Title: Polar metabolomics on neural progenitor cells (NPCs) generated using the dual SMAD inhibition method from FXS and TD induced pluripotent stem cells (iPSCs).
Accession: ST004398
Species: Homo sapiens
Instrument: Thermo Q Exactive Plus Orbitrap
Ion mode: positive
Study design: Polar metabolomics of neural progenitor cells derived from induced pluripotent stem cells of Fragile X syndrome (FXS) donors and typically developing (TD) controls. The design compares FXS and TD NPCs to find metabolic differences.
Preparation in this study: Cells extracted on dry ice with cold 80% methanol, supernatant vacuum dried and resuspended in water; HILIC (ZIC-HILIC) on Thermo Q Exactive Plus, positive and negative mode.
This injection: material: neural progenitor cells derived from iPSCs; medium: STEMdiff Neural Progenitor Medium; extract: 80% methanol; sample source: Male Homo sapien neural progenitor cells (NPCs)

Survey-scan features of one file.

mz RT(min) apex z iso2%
725.557 2.49 1.1e5 - -
369.351 2.51 1.1e5 - -
502.498 2.54 1.9e5 - -
208.100 2.54 8.3e4 - -
212.085 2.56 8.4e4 - -
182.190 2.56 8.2e4 - -
161.111 2.56 6.3e4 - -
261.110 2.58 5.9e5 - -
268.212 2.58 1.7e5 - -
149.074 2.58 1.4e5 - -
231.120 2.58 1.3e5 - -
214.099 2.58 8.4e4 - -
118.123 2.58 8.3e4 - -
816.700 2.58 7.2e4 - -
418.352 2.61 4.0e5 1 -
143.118 2.61 8.0e4 - -
756.589 2.61 6.8e4 - -
198.053 2.63 5.4e5 - -
222.053 2.63 3.9e5 - -
388.393 2.63 8.8e4 - -
267.145 2.63 8.3e4 - -
200.237 2.63 7.2e4 - -
190.053 2.66 1.9e5 - -
302.305 2.66 1.3e5 - -
226.084 2.66 7.1e4 - -
162.058 2.68 3.0e5 - -
217.105 2.68 1.2e5 - -
157.134 2.68 6.4e4 - -
281.116 2.70 2.2e5 - -
142.159 2.70 1.2e5 - -
103.087 2.70 5.9e4 - -
178.108 2.70 5.7e4 - -
131.162 2.73 2.2e5 - -
171.185 2.73 1.5e5 - -
159.157 2.73 9.7e4 - -
141.102 2.73 6.2e4 - -
120.056 2.73 5.3e4 - -
146.980 2.75 3.8e5 - -
177.077 2.75 5.6e4 - -
73.085 2.77 5.4e4 - -
532.439 2.80 2.2e5 - -
335.341 2.80 1.3e5 - -
168.123 2.80 1.1e5 - -
83.086 2.80 6.7e4 - -
235.080 2.80 5.8e4 - -
151.096 2.82 4.2e5 - -
332.310 2.82 2.6e5 1 -
332.347 2.82 1.8e5 - -
206.139 2.82 7.3e4 - -
165.091 2.82 7.0e4 - -
156.102 2.82 6.3e4 - -
120.066 2.84 8.4e4 - -
138.091 2.84 7.8e4 - -
168.077 2.84 7.2e4 - -
91.055 2.87 3.0e5 - -
380.241 2.87 1.9e5 - -
83.082 2.87 1.2e5 - -
235.111 2.89 3.9e5 - -
143.082 2.89 1.4e5 - -
95.061 2.92 5.0e5 - -
85.077 2.92 4.1e5 - -
150.058 2.92 2.4e5 - -
125.107 2.92 1.6e5 - -
279.093 2.92 1.6e5 - -
91.052 2.92 1.2e5 - -
114.128 2.92 8.5e4 - -
126.091 2.92 6.5e4 - -
167.118 2.92 5.8e4 - -
122.060 2.92 5.7e4 - -
379.238 2.94 6.1e5 - -
269.099 2.94 2.9e5 - -
174.022 2.94 2.0e5 - -
231.207 2.94 1.5e5 - -
531.408 2.94 8.9e4 - -
140.071 2.94 7.1e4 - -
123.081 2.94 5.9e4 - -
175.090 2.96 6.7e4 - -
494.566 2.96 5.9e4 - -
330.315 2.99 2.2e5 - -
346.310 2.99 1.5e5 - -
213.160 2.99 1.3e5 - -
240.268 2.99 8.2e4 - -
185.128 2.99 8.1e4 - -
540.330 2.99 7.0e4 - -
200.201 2.99 6.8e4 - -
365.157 2.99 6.3e4 - -
243.185 2.99 6.2e4 - -
283.175 2.99 6.1e4 - -
352.248 2.99 6.1e4 - -
176.143 2.99 6.0e4 - -
173.128 2.99 4.8e4 - -
239.128 3.01 7.0e4 - -
601.038 3.01 6.0e4 - -
89.071 3.03 1.5e5 - -
151.087 3.03 1.1e5 - -
116.053 3.03 8.0e4 - -
185.111 3.03 7.3e4 - -
199.170 3.03 6.4e4 - -
215.154 3.06 3.6e5 - -
132.089 3.06 1.3e5 - -
